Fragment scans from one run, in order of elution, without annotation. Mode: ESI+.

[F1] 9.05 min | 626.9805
STRONG (over 30%)	115.111	173.152	298.737	626.974
MEDIUM (10 to 30%)	117.091	231.194	233.173	250.193	269.716	270.218	299.230	347.279	625.124	625.462

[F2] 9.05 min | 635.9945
STRONG (over 30%)	635.991
MEDIUM (10 to 30%)	115.113	173.152	626.975	627.475
WEAK (up to 10%)	117.090	231.192	233.174	269.721	327.764	369.265	627.976	629.449	629.957

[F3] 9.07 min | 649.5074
STRONG (over 30%)	337.105	649.499
MEDIUM (10 to 30%)	115.109	117.091	175.129	640.984	645.955	646.456	647.445
WEAK (up to 10%)	173.151	195.803	280.191	365.134	645.257

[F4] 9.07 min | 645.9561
STRONG (over 30%)	644.135	645.952
MEDIUM (10 to 30%)	115.109	174.160	217.130	250.061	291.206	337.102	342.773	387.247	626.980	636.806	637.949	643.479

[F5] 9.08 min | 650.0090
STRONG (over 30%)	337.104	650.005
MEDIUM (10 to 30%)	115.109	173.150	338.106	640.994	641.497	646.449	648.440
WEAK (up to 10%)	97.064	117.092	465.391	562.867	646.957

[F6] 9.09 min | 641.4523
STRONG (over 30%)	637.967	638.469	638.970
MEDIUM (10 to 30%)	639.471	641.448
WEAK (up to 10%)	115.111	117.088	173.152	214.151	243.174	289.237	629.450	629.956	630.458

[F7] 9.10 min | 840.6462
STRONG (over 30%)	227.200	840.641
MEDIUM (10 to 30%)	228.206
WEAK (up to 10%)	230.215	249.072	297.250	322.895	422.867	538.321	640.938	641.935	814.564	838.599	838.996

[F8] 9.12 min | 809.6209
STRONG (over 30%)	117.090	173.152	809.617
MEDIUM (10 to 30%)	115.111	116.080	117.121	174.156	234.174	291.885	330.235	344.930	349.260	801.088	807.566

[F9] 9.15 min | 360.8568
STRONG (over 30%)	163.075
MEDIUM (10 to 30%)	105.032	107.964	192.942	343.150
WEAK (up to 10%)	107.044	145.103	164.080	245.978	275.007	276.939	277.923	340.866	347.320

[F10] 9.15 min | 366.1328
STRONG (over 30%)	107.965	129.987	243.097	257.086	319.287	333.179

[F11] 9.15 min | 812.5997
STRONG (over 30%)	809.618	810.116	810.619	812.594
MEDIUM (10 to 30%)	173.151	233.169
WEAK (up to 10%)	117.089	174.156	234.175	387.267	420.777	801.617	808.575	809.957

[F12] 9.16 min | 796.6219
STRONG (over 30%)	227.199	796.613
MEDIUM (10 to 30%)	228.203
WEAK (up to 10%)	115.111	118.100	174.161	192.147	270.702	315.980	337.245	359.276	419.974	444.005	543.370

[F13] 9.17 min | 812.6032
STRONG (over 30%)	173.152	809.614	810.114	810.615	812.596
MEDIUM (10 to 30%)	117.091
WEAK (up to 10%)	115.111	231.192	258.127	291.212	681.443	739.934	801.596	802.104

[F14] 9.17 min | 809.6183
STRONG (over 30%)	809.615
MEDIUM (10 to 30%)	117.090	173.153	233.169	801.120
WEAK (up to 10%)	115.073	115.110	175.135	231.196	232.200	337.099	445.314	503.356	807.947

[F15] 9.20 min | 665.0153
STRONG (over 30%)	656.001	665.007
MEDIUM (10 to 30%)	117.089	181.947	231.199	577.402	656.508
WEAK (up to 10%)	115.074	115.112	291.226	325.192	366.153	601.653	658.147

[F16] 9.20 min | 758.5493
STRONG (over 30%)	227.196	558.364	754.604	755.589	758.541
MEDIUM (10 to 30%)	218.148	284.289	331.254	370.782	380.295	557.357	681.826	711.377	754.553

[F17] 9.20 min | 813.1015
STRONG (over 30%)	809.617	810.115	810.617	811.117	813.093
MEDIUM (10 to 30%)	117.090	173.153
WEAK (up to 10%)	115.110	174.155	231.197	233.173	255.152	291.209	407.301

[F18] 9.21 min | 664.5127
STRONG (over 30%)	664.509
MEDIUM (10 to 30%)	173.154	231.195	655.990
WEAK (up to 10%)	115.111	233.171	243.189	289.228	362.268	394.814	656.497	656.992	657.518	658.474

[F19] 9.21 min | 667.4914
STRONG (over 30%)	664.508	665.012	665.509	667.485
MEDIUM (10 to 30%)	115.113	173.152	656.000
WEAK (up to 10%)	231.194	269.721	356.778	357.287	444.851	656.999	658.476

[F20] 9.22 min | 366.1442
STRONG (over 30%)	243.100	282.937	319.279	320.282	323.227	347.312	349.338

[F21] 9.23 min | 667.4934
STRONG (over 30%)	664.509	665.012	665.511	667.490
MEDIUM (10 to 30%)	656.000	656.497	656.998
WEAK (up to 10%)	117.092	173.152	231.189	243.174	269.715	658.473	658.979

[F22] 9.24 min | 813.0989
STRONG (over 30%)	173.152	809.616	810.114	810.619	811.118	813.100
MEDIUM (10 to 30%)	115.110	117.090	231.193	233.175
WEAK (up to 10%)	175.134	677.496	809.935	810.540

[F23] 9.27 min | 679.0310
STRONG (over 30%)	337.105	365.137	366.140	675.977	676.479	677.454	679.028
MEDIUM (10 to 30%)	173.151	338.098	551.326	657.003	670.013	675.481	676.947

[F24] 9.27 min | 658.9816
STRONG (over 30%)	173.153	656.000	656.498
MEDIUM (10 to 30%)	115.111	117.090	174.156	231.195	233.172	269.711	327.758	328.265	347.281	657.006	658.976

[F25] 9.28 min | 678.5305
STRONG (over 30%)	365.132	678.523
MEDIUM (10 to 30%)	117.088	173.151	337.104	366.134	674.972	675.463	675.975
WEAK (up to 10%)	115.109	283.228	312.751	393.892	676.834

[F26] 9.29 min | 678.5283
STRONG (over 30%)	365.134	678.525
MEDIUM (10 to 30%)	173.153	337.100	670.020	674.977	675.482	676.469
WEAK (up to 10%)	116.110	366.137	379.815	670.519	675.985	676.568

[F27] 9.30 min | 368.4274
STRONG (over 30%)	366.136	368.423
WEAK (up to 10%)	200.865	233.220

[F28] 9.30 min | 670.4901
STRONG (over 30%)	173.151	214.154	231.194	243.174	272.196	666.989	667.491	667.989
MEDIUM (10 to 30%)	115.111	117.089	185.133	272.696	301.215	668.488

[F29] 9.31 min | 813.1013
STRONG (over 30%)	809.615	810.116	810.617	811.120	813.093
MEDIUM (10 to 30%)	117.091	173.152	289.239
WEAK (up to 10%)	115.110	174.161	214.155	231.195	809.996	811.007

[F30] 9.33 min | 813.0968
STRONG (over 30%)	809.614	810.116	810.617	813.093
MEDIUM (10 to 30%)	115.110	117.088	173.153	231.191	811.111
WEAK (up to 10%)	116.114	233.172	291.219	371.238	669.963

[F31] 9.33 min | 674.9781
STRONG (over 30%)	233.172	337.100	365.133	670.013	671.473	671.974	672.495	674.976
MEDIUM (10 to 30%)	117.090	342.299	417.256	504.784	599.451	671.009

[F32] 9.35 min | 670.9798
STRONG (over 30%)	667.489	667.991	669.465
MEDIUM (10 to 30%)	666.989	668.495
WEAK (up to 10%)	159.138	173.151	214.155	272.192	289.233	659.472	668.993	669.342	670.972

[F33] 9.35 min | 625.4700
STRONG (over 30%)	625.465
WEAK (up to 10%)	141.119	227.200	283.258	284.812	330.228	330.257	471.770	591.873	618.137	619.784	623.475	623.542	623.819

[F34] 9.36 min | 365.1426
STRONG (over 30%)	105.033	123.944	151.093	152.082	161.077	163.077	226.944	243.103	296.931	362.224

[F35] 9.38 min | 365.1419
STRONG (over 30%)	129.990	141.112	185.130	192.944	226.951	232.956	243.100	275.152	282.938	306.217

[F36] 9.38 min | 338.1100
STRONG (over 30%)	107.041	179.078	202.893	215.122	221.224

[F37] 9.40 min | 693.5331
STRONG (over 30%)	693.527
MEDIUM (10 to 30%)	685.023	685.518	690.518	691.523
WEAK (up to 10%)	117.089	173.155	385.766	417.979	542.368	580.119	668.431	687.673	692.023

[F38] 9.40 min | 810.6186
STRONG (over 30%)	173.154	810.617
MEDIUM (10 to 30%)	115.111	117.090	159.135	174.154	233.173	289.236	803.619
WEAK (up to 10%)	115.071	349.265	429.280	679.450	801.090

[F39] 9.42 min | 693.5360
STRONG (over 30%)	693.534
MEDIUM (10 to 30%)	685.022
WEAK (up to 10%)	115.108	157.113	173.151	231.196	233.177	414.799	496.355	685.515	686.014	689.548	691.515	691.552

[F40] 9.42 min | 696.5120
STRONG (over 30%)	173.151	693.530	694.033	694.532	696.510
MEDIUM (10 to 30%)	117.088	685.016	693.731
WEAK (up to 10%)	115.112	270.218	280.298	359.263	405.326	685.526

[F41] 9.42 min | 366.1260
STRONG (over 30%)	141.114	151.097	202.045	364.364

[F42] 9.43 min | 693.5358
STRONG (over 30%)	693.529
WEAK (up to 10%)	107.965	115.111	117.088	118.096	173.152	231.196	233.175	269.718	290.243	659.503	685.013	685.521	691.509

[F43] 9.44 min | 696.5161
STRONG (over 30%)	693.529	694.033	694.532	696.510
MEDIUM (10 to 30%)	115.112	117.092	685.518
WEAK (up to 10%)	115.073	173.152	231.192	233.177	503.361	685.015	686.017

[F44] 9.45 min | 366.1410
STRONG (over 30%)	366.136
MEDIUM (10 to 30%)	243.102	299.028
WEAK (up to 10%)	197.971	207.897	271.226

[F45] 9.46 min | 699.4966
STRONG (over 30%)	696.010	696.512	697.012
MEDIUM (10 to 30%)	697.508	699.496
WEAK (up to 10%)	115.110	173.152	214.156	231.193	243.180	369.257	371.243	692.941	695.550

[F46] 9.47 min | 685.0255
STRONG (over 30%)	173.152	269.718	685.020
MEDIUM (10 to 30%)	115.113	117.091	174.158	175.130	231.196	233.172	298.749	328.259	330.230	682.835	683.501

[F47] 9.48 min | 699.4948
STRONG (over 30%)	696.011	696.512	697.015
MEDIUM (10 to 30%)	697.517	699.497
WEAK (up to 10%)	115.111	173.154	174.153	214.157	231.195	289.236	427.302	430.296	687.993

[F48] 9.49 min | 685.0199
STRONG (over 30%)	173.152	685.016
MEDIUM (10 to 30%)	115.110	117.090	174.155	231.197	233.172	269.716	270.216	272.701	289.235	298.738	327.758	328.263

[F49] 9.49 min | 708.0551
STRONG (over 30%)	365.134	704.500	706.474	708.047
MEDIUM (10 to 30%)	173.153	366.135	376.829	539.746	551.314	699.027	703.989	705.490	706.265	706.434

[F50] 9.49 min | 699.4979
STRONG (over 30%)	696.010	696.510	697.009	699.492
MEDIUM (10 to 30%)	697.514
WEAK (up to 10%)	117.092	173.150	214.151	231.199	243.176	447.288	687.498	695.528	697.170

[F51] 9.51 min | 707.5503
STRONG (over 30%)	365.136	707.547
MEDIUM (10 to 30%)	366.135	703.987	704.497	704.990	705.503
WEAK (up to 10%)	117.092	231.208	280.184	347.208	362.874	699.036	705.771

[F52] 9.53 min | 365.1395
STRONG (over 30%)	365.135
WEAK (up to 10%)	101.060	107.967	129.990	151.097	163.074	179.094	213.946	243.100	348.315	363.227

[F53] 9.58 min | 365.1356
STRONG (over 30%)	365.134
WEAK (up to 10%)	107.966	153.106	163.074	192.941	226.947	243.096

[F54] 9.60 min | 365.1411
STRONG (over 30%)	99.043	151.098	243.100	363.171

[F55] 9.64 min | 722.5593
STRONG (over 30%)	722.554
MEDIUM (10 to 30%)	117.091	173.153	324.316	715.032	720.228
WEAK (up to 10%)	115.112	233.174	365.132	640.753	685.450	714.858	720.483	720.534

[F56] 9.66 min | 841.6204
STRONG (over 30%)	838.641	839.142	839.640	841.613
MEDIUM (10 to 30%)	115.111	173.151	175.134	232.201	289.239	371.239
WEAK (up to 10%)	117.092	233.177	830.129	838.979

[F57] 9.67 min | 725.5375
STRONG (over 30%)	722.550	723.054	723.555	725.534
MEDIUM (10 to 30%)	115.111	117.090	173.153
WEAK (up to 10%)	115.076	157.120	231.192	714.051	714.541	715.058	721.500

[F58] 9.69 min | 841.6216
STRONG (over 30%)	838.637	839.137	839.638	841.617
MEDIUM (10 to 30%)	115.110	173.152
WEAK (up to 10%)	117.090	157.122	231.193	233.175	830.111	830.640	838.530	839.869

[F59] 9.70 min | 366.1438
STRONG (over 30%)	366.139
MEDIUM (10 to 30%)	107.083	129.985	145.955	175.952	189.087	197.065	364.275
WEAK (up to 10%)	243.099

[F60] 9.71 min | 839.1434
STRONG (over 30%)	839.137
MEDIUM (10 to 30%)	115.111	117.090	173.152	231.198	233.177
WEAK (up to 10%)	115.075	175.160	231.165	289.232	830.111	835.976	836.647	836.982

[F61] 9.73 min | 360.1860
STRONG (over 30%)	105.033	163.074
MEDIUM (10 to 30%)	107.966	164.076
WEAK (up to 10%)	106.035	143.101	163.036	232.896	314.273

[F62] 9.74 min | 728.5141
STRONG (over 30%)	725.028	725.533	726.034	728.510
MEDIUM (10 to 30%)	726.533
WEAK (up to 10%)	115.111	173.153	174.161	231.195	233.171	387.268	716.511	717.017	724.548

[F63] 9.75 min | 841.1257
STRONG (over 30%)	838.638	839.140	841.119
MEDIUM (10 to 30%)	117.090	173.153
WEAK (up to 10%)	115.111	174.156	175.131	231.196	233.174	485.331	830.628	837.964	838.801

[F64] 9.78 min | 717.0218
STRONG (over 30%)	173.151	214.150	231.194	233.174	298.738	714.038	714.539	715.039
MEDIUM (10 to 30%)	115.110	117.089	174.150	186.136	289.238	713.656

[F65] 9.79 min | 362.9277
STRONG (over 30%)	105.033	163.073	164.080	226.951
MEDIUM (10 to 30%)	151.093	156.953	158.963	190.998	228.959	265.286	295.917	343.152	347.901	354.826

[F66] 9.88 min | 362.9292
STRONG (over 30%)	105.034	158.963	163.075	164.075	243.110	244.098	303.119	361.145	361.213
MEDIUM (10 to 30%)	226.949

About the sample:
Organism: Homo sapiens
Mass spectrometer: maXis
Preparation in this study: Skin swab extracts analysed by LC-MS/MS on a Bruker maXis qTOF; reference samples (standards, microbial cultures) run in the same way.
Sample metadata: material: skin swab
Data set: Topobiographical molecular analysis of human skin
